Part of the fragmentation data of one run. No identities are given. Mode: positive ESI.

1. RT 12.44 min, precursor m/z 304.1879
241.145 (100)
255.161 (51)
223.134 (46)
242.148 (15)
205.124 (8)
256.164 (8)
253.181 (7)
224.138 (7)
195.139 (4)
183.139 (2)

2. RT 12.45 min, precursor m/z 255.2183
223.134 (100)
167.144 (90)
195.139 (51)
241.145 (45)
177.128 (37)
205.124 (37)
159.118 (33)
197.155 (16)
187.113 (15)
149.133 (14)

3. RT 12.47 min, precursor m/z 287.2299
241.145 (100)
223.134 (63)
205.124 (42)
195.139 (24)
167.144 (22)
242.148 (20)
177.128 (13)
285.205 (13)
253.181 (13)
159.118 (12)

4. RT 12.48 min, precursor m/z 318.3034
223.171 (100)
269.176 (43)
237.150 (28)
191.144 (25)
193.160 (19)
224.174 (16)
173.134 (14)
241.145 (13)
251.166 (11)
175.149 (9)

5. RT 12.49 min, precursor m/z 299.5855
173.134 (100)
191.144 (95)
223.171 (91)
237.150 (59)
193.160 (34)
175.149 (30)
253.181 (25)
224.174 (18)
219.139 (18)
225.186 (14)

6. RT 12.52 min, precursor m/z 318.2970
223.171 (100)
269.176 (61)
237.150 (40)
263.223 (30)
193.160 (25)
191.144 (25)
185.082 (25)
173.134 (18)
224.174 (18)
271.192 (16)

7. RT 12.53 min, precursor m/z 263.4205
151.097 (100)
233.155 (24)
185.082 (20)
224.174 (13)
205.124 (9)
175.149 (7)
173.134 (7)
231.139 (7)
215.144 (7)
187.149 (7)

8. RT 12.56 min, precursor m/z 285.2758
221.155 (100)
253.181 (85)
225.186 (50)
239.166 (49)
257.176 (40)
191.181 (28)
235.171 (23)
205.124 (22)
189.165 (21)
175.149 (21)

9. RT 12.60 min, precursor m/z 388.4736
339.219 (100)
307.192 (92)
261.186 (74)
321.208 (42)
289.182 (25)
340.222 (22)
308.196 (21)
275.202 (19)
262.190 (17)
271.192 (17)

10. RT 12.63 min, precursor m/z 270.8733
195.139 (100)
221.155 (43)
167.144 (34)
237.150 (31)
255.161 (28)
193.160 (26)
196.142 (19)
175.149 (19)
214.113 (17)
203.144 (14)

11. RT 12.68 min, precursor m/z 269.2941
195.139 (100)
196.143 (15)
193.160 (12)
237.150 (8)
253.143 (7)
221.155 (6)
175.149 (6)
191.144 (6)
167.144 (4)
195.103 (4)

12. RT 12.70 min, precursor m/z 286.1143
269.176 (100)
195.139 (47)
235.171 (43)
253.181 (40)
196.143 (35)
237.150 (26)
270.180 (18)
193.160 (14)
175.149 (14)
225.186 (11)

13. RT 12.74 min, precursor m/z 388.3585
307.192 (100)
321.208 (82)
289.182 (36)
339.219 (27)
353.234 (26)
308.196 (19)
322.211 (16)
341.198 (9)
290.185 (9)
339.182 (7)

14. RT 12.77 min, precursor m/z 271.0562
257.176 (100)
175.149 (62)
221.155 (54)
193.160 (33)
239.166 (32)
203.144 (23)
258.180 (15)
185.134 (15)
176.153 (9)
222.158 (7)

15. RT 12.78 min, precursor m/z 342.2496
293.176 (100)
325.203 (96)
275.166 (91)
279.197 (52)
326.206 (20)
294.180 (19)
257.155 (19)
311.187 (17)
276.169 (17)
247.171 (11)

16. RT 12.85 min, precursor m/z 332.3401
237.186 (100)
283.192 (45)
251.166 (28)
205.160 (26)
207.176 (22)
238.190 (16)
189.165 (16)
187.149 (13)
315.219 (11)
239.202 (11)

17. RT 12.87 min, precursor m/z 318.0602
255.161 (100)
251.166 (93)
283.192 (91)
267.197 (49)
269.176 (41)
237.150 (40)
238.190 (33)
206.163 (25)
188.153 (24)
252.169 (19)

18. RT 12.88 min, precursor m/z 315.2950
237.186 (100)
205.160 (98)
187.149 (92)
267.197 (85)
251.166 (64)
189.165 (44)
269.176 (27)
283.192 (27)
233.155 (26)
207.176 (25)

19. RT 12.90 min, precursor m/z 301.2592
235.171 (100)
267.197 (86)
253.181 (48)
237.186 (46)
205.160 (37)
239.202 (30)
271.192 (27)
283.192 (25)
299.352 (19)
236.174 (16)

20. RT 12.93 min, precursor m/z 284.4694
235.171 (100)
253.181 (17)
233.155 (16)
205.160 (14)
236.174 (14)
189.165 (14)
217.160 (8)
195.103 (8)
191.144 (8)
207.176 (7)

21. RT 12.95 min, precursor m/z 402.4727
235.171 (100)
335.224 (31)
321.208 (16)
233.155 (14)
353.234 (14)
367.250 (10)
303.197 (10)
189.165 (10)
283.192 (8)
275.202 (8)

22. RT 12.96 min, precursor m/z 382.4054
235.171 (100)
253.181 (14)
173.155 (11)
303.197 (9)
365.292 (9)
195.103 (6)
283.192 (6)
335.224 (6)
335.187 (5)
321.208 (5)

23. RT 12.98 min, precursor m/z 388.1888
235.171 (100)
321.208 (56)
339.219 (28)
357.229 (19)
353.234 (17)
307.192 (14)
322.211 (13)
371.245 (11)
289.182 (11)
371.224 (9)

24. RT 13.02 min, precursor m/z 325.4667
237.114 (100)
269.140 (23)
293.177 (21)
238.117 (15)
209.119 (14)
294.180 (4)
270.143 (4)
275.166 (2)
277.218 (2)

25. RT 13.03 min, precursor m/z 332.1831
237.114 (100)
325.203 (95)
269.176 (47)
283.192 (22)
251.166 (19)
270.180 (7)
281.213 (5)
275.166 (5)
209.118 (4)
284.195 (4)

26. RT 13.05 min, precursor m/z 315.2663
267.197 (100)
269.176 (66)
251.166 (47)
249.186 (42)
209.118 (33)
281.213 (32)
283.192 (28)
268.200 (16)
233.155 (15)
187.113 (13)

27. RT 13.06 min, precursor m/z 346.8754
345.169 (100)
251.202 (25)
297.208 (22)
299.187 (16)
345.205 (10)
277.218 (8)
279.197 (7)
265.182 (7)
209.119 (6)
219.176 (6)

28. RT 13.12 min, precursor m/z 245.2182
201.205 (100)
200.202 (59)
200.204 (26)
200.201 (26)
153.128 (13)
231.161 (13)
163.113 (9)
213.150 (4)
181.123 (2)
175.149 (2)

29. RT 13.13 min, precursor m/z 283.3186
201.205 (100)
271.192 (47)
235.171 (38)
189.165 (27)
200.202 (19)
253.181 (16)
207.176 (11)
231.160 (11)
217.160 (8)
199.149 (7)

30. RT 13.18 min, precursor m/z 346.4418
251.202 (100)
332.245 (71)
219.176 (41)
297.208 (31)
252.205 (18)
338.204 (17)
201.165 (17)
265.181 (16)
221.191 (14)
253.218 (11)

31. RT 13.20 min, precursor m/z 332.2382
269.176 (100)
283.192 (35)
251.166 (35)
270.180 (15)
284.195 (7)
252.169 (6)
281.213 (4)
252.206 (2)

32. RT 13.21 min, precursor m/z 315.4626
251.166 (100)
269.176 (75)
283.192 (58)
313.237 (23)
270.180 (12)
281.213 (12)
267.197 (9)
249.186 (9)
235.171 (9)
169.106 (9)

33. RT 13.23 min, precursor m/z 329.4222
251.202 (100)
201.165 (93)
219.176 (74)
265.181 (59)
269.176 (56)
251.166 (49)
281.213 (38)
247.171 (38)
203.181 (33)
283.192 (31)

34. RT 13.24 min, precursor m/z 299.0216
249.186 (100)
268.229 (50)
267.197 (18)
250.190 (17)
203.181 (14)
221.191 (12)
231.176 (10)
269.232 (7)
247.171 (7)
251.166 (6)

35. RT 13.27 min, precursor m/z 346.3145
251.202 (100)
297.208 (69)
265.181 (51)
283.192 (37)
203.129 (26)
189.113 (26)
219.176 (21)
245.176 (20)
229.145 (20)
201.165 (19)

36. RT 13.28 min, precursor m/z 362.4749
189.113 (100)
203.129 (90)
346.261 (81)
229.145 (47)
331.214 (39)
171.103 (39)
265.181 (22)
157.087 (21)
185.118 (20)
345.229 (19)

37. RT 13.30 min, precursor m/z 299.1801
249.186 (100)
250.190 (18)
267.197 (13)
203.181 (9)
195.139 (8)
268.229 (7)
221.191 (6)
231.176 (6)
189.113 (5)
213.165 (4)

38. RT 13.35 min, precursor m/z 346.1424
283.192 (100)
265.181 (60)
297.208 (51)
284.195 (18)
298.211 (10)
266.185 (9)
295.229 (5)
329.234 (5)
339.219 (4)
330.238 (3)

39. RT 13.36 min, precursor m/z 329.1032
265.181 (100)
283.192 (89)
281.213 (23)
266.185 (19)
284.195 (17)
247.171 (11)
263.202 (9)
297.208 (6)
237.186 (6)
295.228 (5)

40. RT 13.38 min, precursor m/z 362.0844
295.192 (100)
281.176 (92)
331.214 (81)
185.155 (75)
313.203 (58)
311.224 (51)
283.192 (43)
265.218 (41)
360.225 (34)
265.181 (28)

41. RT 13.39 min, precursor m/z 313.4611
263.202 (100)
281.213 (61)
265.181 (32)
281.176 (25)
264.205 (18)
265.218 (17)
295.192 (17)
185.155 (13)
295.229 (12)
245.191 (11)

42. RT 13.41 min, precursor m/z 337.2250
335.221 (100)
263.202 (69)
281.176 (18)
335.185 (10)
313.200 (10)
287.202 (9)
305.213 (8)
303.197 (8)
289.182 (7)
307.192 (7)

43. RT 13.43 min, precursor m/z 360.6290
311.224 (100)
265.218 (83)
279.197 (55)
312.227 (19)
266.221 (18)
233.191 (17)
343.250 (16)
293.213 (15)
313.203 (15)
235.207 (13)

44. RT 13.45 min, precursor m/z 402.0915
199.074 (100)
300.167 (70)
200.078 (50)
299.164 (35)
279.197 (27)
335.224 (25)
400.256 (20)
351.255 (14)
201.079 (12)
367.250 (12)

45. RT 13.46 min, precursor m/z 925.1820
429.091 (100)
889.238 (87)
890.238 (73)
891.236 (63)
371.104 (54)
355.072 (51)
445.123 (46)
892.236 (34)
430.090 (23)
519.141 (20)

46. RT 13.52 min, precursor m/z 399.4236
299.164 (100)
199.074 (80)
300.167 (15)
200.078 (6)
225.090 (4)
243.101 (3)

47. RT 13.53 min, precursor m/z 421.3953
199.074 (100)
200.078 (4)
399.253 (4)
321.146 (4)

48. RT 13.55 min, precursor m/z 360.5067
185.082 (100)
265.218 (30)
311.224 (14)
186.085 (10)
233.191 (10)
259.156 (9)
279.197 (7)
266.221 (6)
235.207 (6)
215.181 (5)

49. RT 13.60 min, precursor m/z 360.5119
265.218 (100)
311.224 (58)
279.197 (36)
266.221 (18)
235.207 (17)
297.208 (17)
233.191 (15)
312.227 (13)
215.181 (12)
267.234 (12)

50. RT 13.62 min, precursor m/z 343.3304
265.218 (100)
311.224 (25)
279.197 (24)
261.187 (24)
297.208 (24)
266.221 (22)
330.212 (18)
267.234 (16)
215.181 (16)
295.229 (15)

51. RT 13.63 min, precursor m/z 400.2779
271.156 (100)
383.281 (33)
199.074 (26)
272.159 (17)
299.164 (17)
365.232 (16)
265.218 (13)
351.255 (11)
384.285 (8)
319.229 (7)

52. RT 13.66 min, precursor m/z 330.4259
229.127 (100)
169.106 (70)
263.202 (64)
246.154 (64)
270.190 (45)
281.213 (23)
299.223 (15)
230.130 (13)
264.205 (12)
247.171 (11)

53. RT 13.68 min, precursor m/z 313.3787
263.202 (100)
291.255 (33)
282.244 (30)
264.206 (16)
279.195 (13)
281.213 (12)
235.207 (9)
157.120 (8)
245.191 (6)
295.229 (6)

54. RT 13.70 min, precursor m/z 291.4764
151.097 (100)
263.202 (82)
261.186 (20)
213.186 (14)
289.179 (12)
281.213 (12)
181.160 (12)
257.213 (11)
237.114 (10)
279.195 (10)

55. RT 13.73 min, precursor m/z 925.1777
429.091 (100)
889.238 (76)
890.238 (71)
371.103 (58)
445.123 (58)
891.237 (53)
355.072 (50)
892.237 (29)
519.142 (21)
430.090 (20)

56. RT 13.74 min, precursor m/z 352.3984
335.281 (100)
195.124 (53)
336.285 (20)
177.113 (18)
350.240 (18)
289.181 (14)
229.218 (12)
217.145 (11)
303.197 (11)
221.046 (10)

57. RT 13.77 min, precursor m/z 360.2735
297.208 (100)
279.197 (87)
311.224 (75)
298.211 (19)
280.201 (17)
261.186 (16)
312.227 (15)
352.308 (13)
309.244 (13)
277.218 (10)

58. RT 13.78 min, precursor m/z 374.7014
325.239 (100)
279.234 (72)
293.213 (42)
311.224 (32)
279.197 (29)
297.208 (25)
326.243 (20)
307.229 (17)
280.237 (16)
327.219 (14)

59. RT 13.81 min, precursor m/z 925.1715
429.091 (100)
889.238 (64)
890.238 (60)
371.103 (52)
891.236 (49)
445.123 (48)
355.072 (44)
892.236 (26)
430.090 (24)
519.142 (17)

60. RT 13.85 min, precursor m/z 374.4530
279.234 (100)
325.239 (76)
293.213 (39)
357.266 (20)
280.237 (19)
326.243 (15)
247.207 (15)
281.249 (14)
249.223 (13)
229.196 (8)

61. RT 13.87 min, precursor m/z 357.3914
281.249 (100)
279.234 (98)
247.207 (83)
229.196 (64)
297.208 (58)
311.224 (50)
309.244 (50)
293.213 (48)
275.202 (42)
280.237 (40)

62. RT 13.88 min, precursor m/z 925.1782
429.091 (100)
889.238 (75)
890.238 (68)
371.103 (59)
891.237 (58)
355.072 (53)
445.123 (52)
892.236 (29)
430.090 (23)
519.142 (19)

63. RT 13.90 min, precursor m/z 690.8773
500.470 (100)
501.474 (36)
166.824 (9)
502.477 (6)
672.508 (6)
250.236 (5)
482.459 (4)
167.159 (4)
673.512 (2)
250.737 (2)

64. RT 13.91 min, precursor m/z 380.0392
355.072 (100)
174.129 (71)
378.272 (65)
190.126 (62)
309.244 (62)
378.236 (50)

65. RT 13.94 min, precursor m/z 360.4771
297.208 (100)
311.224 (39)
279.197 (37)
298.211 (19)
305.167 (11)
312.227 (8)
174.129 (8)
280.201 (7)
261.186 (4)
290.143 (4)

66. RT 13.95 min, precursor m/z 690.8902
500.470 (100)
501.474 (36)
166.824 (10)
502.477 (6)
279.197 (6)
250.236 (6)
672.508 (5)
482.459 (4)
167.159 (4)
374.292 (3)

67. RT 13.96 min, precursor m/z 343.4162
297.208 (100)
279.197 (72)
277.218 (56)
298.211 (30)
309.244 (22)
261.187 (21)
295.229 (16)
305.167 (14)
341.232 (13)
280.201 (12)

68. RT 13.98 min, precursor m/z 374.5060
279.234 (100)
325.239 (85)
293.213 (46)
311.224 (20)
280.237 (19)
326.243 (19)
247.207 (17)
249.223 (16)
275.202 (13)
229.196 (11)

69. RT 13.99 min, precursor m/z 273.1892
161.082 (100)
203.181 (50)
271.190 (33)
231.212 (32)
193.196 (31)
173.133 (29)
163.149 (25)
176.970 (22)
259.192 (22)
203.129 (22)

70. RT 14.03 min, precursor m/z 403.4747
217.036 (100)
185.082 (87)
259.156 (75)
157.014 (71)
213.077 (53)
273.099 (33)
260.159 (10)
218.039 (10)
329.161 (10)
269.140 (9)

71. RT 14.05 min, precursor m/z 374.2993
213.077 (100)
185.082 (37)
325.239 (29)
186.085 (24)
311.224 (19)
293.213 (19)
279.234 (16)
185.118 (12)
329.161 (12)
323.260 (10)

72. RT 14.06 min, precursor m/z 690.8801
500.470 (100)
501.474 (34)
405.209 (15)
166.824 (9)
482.460 (5)
502.477 (5)
213.077 (5)
672.508 (4)
250.236 (4)
167.159 (3)

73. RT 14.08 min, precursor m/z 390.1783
339.255 (100)
293.249 (72)
307.229 (46)
157.087 (36)
323.260 (36)
213.077 (34)
161.082 (32)
321.244 (31)
175.098 (30)
340.258 (26)

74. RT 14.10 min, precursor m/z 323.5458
291.197 (100)
193.124 (40)
292.201 (21)
245.192 (21)
153.092 (18)
203.129 (18)
273.187 (12)
179.108 (8)
293.213 (8)
171.103 (7)

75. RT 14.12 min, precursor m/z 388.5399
339.255 (100)
293.249 (92)
323.260 (31)
307.229 (28)
321.244 (25)
291.197 (25)
340.258 (23)
371.281 (19)
294.253 (19)
291.234 (17)

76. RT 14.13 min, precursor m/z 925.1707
429.091 (100)
889.238 (75)
890.238 (68)
891.237 (57)
371.103 (56)
355.072 (54)
445.123 (53)
892.237 (33)
430.090 (28)
519.141 (20)

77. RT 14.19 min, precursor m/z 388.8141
339.255 (100)
307.229 (35)
293.249 (27)
340.258 (22)
371.281 (12)
289.218 (10)
341.271 (9)
308.232 (8)
341.234 (8)
321.244 (7)

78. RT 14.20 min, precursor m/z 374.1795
311.224 (100)
325.239 (75)
293.213 (60)
307.229 (45)
323.260 (23)
372.282 (23)
291.234 (21)
312.227 (18)
326.243 (16)
294.216 (14)

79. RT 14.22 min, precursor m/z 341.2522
291.234 (100)
263.238 (54)
293.213 (44)
309.244 (39)
323.260 (29)
245.228 (25)
292.237 (24)
339.253 (22)
289.218 (19)
211.098 (18)

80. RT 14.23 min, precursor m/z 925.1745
429.091 (100)
889.238 (85)
890.238 (77)
371.103 (66)
891.237 (60)
445.123 (58)
355.072 (57)
892.236 (32)
430.090 (30)
519.142 (21)

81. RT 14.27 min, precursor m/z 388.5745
293.249 (100)
339.255 (60)
307.229 (29)
294.253 (19)
261.223 (15)
371.281 (15)
295.265 (14)
263.239 (13)
340.258 (13)
386.298 (9)

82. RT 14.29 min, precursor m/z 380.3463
195.124 (100)
293.249 (22)
196.127 (11)
363.313 (8)
177.113 (6)
294.253 (4)
197.155 (3)
261.223 (3)
371.282 (2)
231.161 (2)

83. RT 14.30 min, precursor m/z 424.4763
239.150 (100)
195.124 (21)
407.339 (12)
240.154 (12)
293.249 (11)
422.298 (4)
177.113 (4)
408.343 (3)
422.262 (2)

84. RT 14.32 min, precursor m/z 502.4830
239.150 (100)
485.350 (55)
195.124 (41)
359.208 (19)
486.353 (17)
240.154 (10)
176.970 (7)
453.288 (6)

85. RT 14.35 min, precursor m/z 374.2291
311.224 (100)
325.239 (50)
293.213 (40)
312.227 (20)
372.282 (14)
357.266 (12)
326.243 (10)
275.202 (8)
294.216 (8)
349.297 (4)

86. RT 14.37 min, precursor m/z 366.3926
311.224 (100)
349.297 (93)
195.124 (69)
357.266 (30)
325.239 (20)
350.300 (19)
177.113 (18)
243.233 (9)
294.216 (9)
358.269 (8)

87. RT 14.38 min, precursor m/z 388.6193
325.239 (100)
339.255 (83)
293.249 (41)
195.124 (38)
307.229 (36)
189.113 (24)
357.266 (17)
340.258 (15)
203.129 (15)
289.218 (14)

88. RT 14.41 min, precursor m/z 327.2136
277.218 (100)
176.970 (88)

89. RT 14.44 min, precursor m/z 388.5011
339.255 (100)
293.249 (93)
307.229 (52)
287.223 (25)
340.258 (22)
325.239 (22)
294.253 (16)
263.239 (15)
261.223 (15)
341.234 (11)

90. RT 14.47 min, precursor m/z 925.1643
429.091 (100)
889.238 (78)
890.238 (71)
891.236 (60)
371.103 (60)
355.072 (55)
445.123 (45)
892.236 (32)
430.090 (23)
519.142 (20)

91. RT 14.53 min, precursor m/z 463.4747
299.063 (100)
223.065 (92)
355.072 (70)
297.084 (53)
167.056 (48)
371.103 (27)
149.046 (22)
281.053 (22)
359.030 (21)
356.071 (19)

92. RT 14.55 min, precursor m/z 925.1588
429.091 (100)
889.238 (78)
890.238 (72)
355.072 (65)
371.103 (59)
891.237 (57)
445.123 (46)
892.236 (34)
430.090 (21)
519.142 (20)

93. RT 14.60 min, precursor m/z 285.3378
217.196 (100)
271.228 (78)
235.207 (40)
161.133 (35)
253.218 (30)
175.149 (22)
165.128 (21)
179.144 (17)
218.200 (16)
207.212 (16)

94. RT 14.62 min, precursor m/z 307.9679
277.218 (100)
179.144 (59)
161.133 (45)
259.207 (34)
151.113 (34)
275.202 (33)
241.197 (26)
278.221 (23)
253.218 (23)
175.149 (23)

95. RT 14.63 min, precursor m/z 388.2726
325.239 (100)
339.255 (86)
307.229 (85)
326.243 (21)
340.258 (17)
308.232 (17)
337.276 (10)
289.218 (7)
305.249 (5)
277.218 (5)

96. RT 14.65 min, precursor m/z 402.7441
353.271 (100)
321.244 (42)
354.274 (25)
307.265 (15)
385.297 (12)
303.234 (10)
322.248 (9)
201.150 (8)
335.260 (7)
355.250 (6)

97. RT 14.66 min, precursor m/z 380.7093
353.271 (100)
319.263 (21)
308.232 (16)
378.272 (14)
322.248 (12)
303.233 (10)

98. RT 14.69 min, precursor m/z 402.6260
353.271 (100)
321.244 (51)
354.274 (27)
307.265 (27)
303.234 (15)
385.297 (14)
322.248 (13)
201.150 (9)
339.255 (9)
335.260 (7)

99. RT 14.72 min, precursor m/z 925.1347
429.091 (100)
889.238 (81)
890.239 (73)
891.237 (64)
371.103 (62)
355.072 (51)
445.123 (50)
892.237 (29)
430.090 (24)
519.142 (18)

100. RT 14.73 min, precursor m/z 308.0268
277.218 (100)
203.129 (24)
161.133 (21)
241.197 (17)
278.221 (17)
259.207 (14)
153.092 (11)
149.133 (11)
163.149 (11)
185.134 (10)

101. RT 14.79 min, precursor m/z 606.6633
409.228 (100)
410.231 (19)
571.318 (12)
191.075 (9)
279.128 (7)
367.180 (7)
202.120 (7)
309.139 (7)
323.154 (6)
235.101 (5)

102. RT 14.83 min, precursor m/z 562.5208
365.201 (100)
366.205 (16)
527.291 (15)
265.112 (10)
309.139 (10)
235.101 (8)
366.199 (5)
528.294 (4)
353.165 (4)
543.393 (4)

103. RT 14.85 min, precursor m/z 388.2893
325.239 (100)
339.255 (57)
307.229 (39)
326.243 (22)
340.258 (13)
289.218 (11)
308.232 (7)
371.281 (7)
337.276 (6)
305.249 (5)

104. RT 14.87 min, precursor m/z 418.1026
203.129 (100)
387.276 (71)
307.229 (64)
245.176 (62)
231.160 (42)
217.145 (33)
367.286 (32)
401.292 (29)
185.118 (27)
326.243 (22)

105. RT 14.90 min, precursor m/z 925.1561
429.091 (100)
889.238 (84)
890.238 (74)
371.103 (66)
891.237 (65)
445.123 (56)
355.072 (54)
892.237 (35)
430.090 (24)
519.142 (19)

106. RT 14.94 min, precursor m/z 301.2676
287.223 (100)
209.191 (46)
191.181 (41)
201.165 (39)
269.213 (19)
288.227 (17)
299.352 (14)
237.186 (14)
241.218 (11)
219.176 (10)

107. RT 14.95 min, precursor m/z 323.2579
301.239 (100)
313.276 (52)
321.242 (43)
201.165 (27)
191.181 (25)
287.223 (23)
241.218 (10)
237.186 (8)
291.234 (7)
176.970 (6)

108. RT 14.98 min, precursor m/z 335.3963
303.234 (100)
333.242 (64)
179.144 (43)
151.097 (35)
333.278 (27)
176.970 (25)

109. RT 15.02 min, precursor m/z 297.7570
285.244 (100)
149.174 (27)
275.260 (22)
239.181 (21)
176.970 (18)

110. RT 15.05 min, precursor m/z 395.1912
377.328 (100)
195.124 (64)
393.263 (62)
393.300 (39)
378.331 (28)
273.169 (15)
177.113 (14)
176.970 (11)

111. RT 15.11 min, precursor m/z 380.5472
363.313 (100)
195.124 (31)
364.316 (24)
177.113 (9)
257.249 (8)
336.313 (3)
196.127 (3)

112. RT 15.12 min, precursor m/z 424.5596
407.339 (100)
408.342 (26)
363.313 (24)
239.150 (19)
336.313 (11)
257.249 (10)
301.276 (6)
177.113 (6)
422.298 (3)
409.346 (3)

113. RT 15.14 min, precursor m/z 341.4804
239.150 (100)
171.136 (11)
221.140 (10)
195.124 (8)
336.313 (8)
338.942 (7)
258.252 (7)
319.286 (7)
291.234 (6)
176.970 (5)

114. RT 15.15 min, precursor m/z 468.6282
451.366 (100)
452.369 (28)
257.249 (15)
283.177 (14)
177.113 (11)
301.276 (8)
407.339 (6)
221.140 (4)
258.252 (4)
453.372 (3)

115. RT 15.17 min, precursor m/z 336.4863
151.097 (100)
319.286 (47)
334.245 (36)
257.249 (33)
303.234 (27)
176.970 (19)
305.249 (18)
283.177 (18)
177.113 (16)

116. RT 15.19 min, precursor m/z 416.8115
367.286 (100)
335.260 (44)
368.290 (27)
321.281 (13)
415.045 (12)
317.249 (11)
402.324 (11)
333.242 (11)
399.313 (11)
336.263 (9)

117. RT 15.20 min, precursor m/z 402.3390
321.244 (100)
339.255 (99)
353.271 (73)
335.260 (33)
340.258 (21)
354.274 (19)
322.248 (17)
351.291 (14)
303.234 (8)
319.265 (8)

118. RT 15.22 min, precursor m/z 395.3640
393.263 (100)
321.244 (63)
393.300 (56)
195.124 (49)
377.329 (49)
339.255 (42)
176.970 (17)

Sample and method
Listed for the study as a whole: Synechococcus, environmental samples
MS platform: solariX
Preparation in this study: Solid-phase extraction of DOM (PPL), LC-MS/MS in positive mode on a solariX instrument.
Study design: Interlaboratory study of marine dissolved organic matter and algae extracts analysed by LC-MS. Samples A (with 5, 15 and 45 M additions or dilutions) and M are run in triplicate alongside a blank and a QC.
Method: positive mode MS2, solariX
Material: marine dissolved organic matter extract
Project: DOM Interlab-LCMS 2021- Lab 023
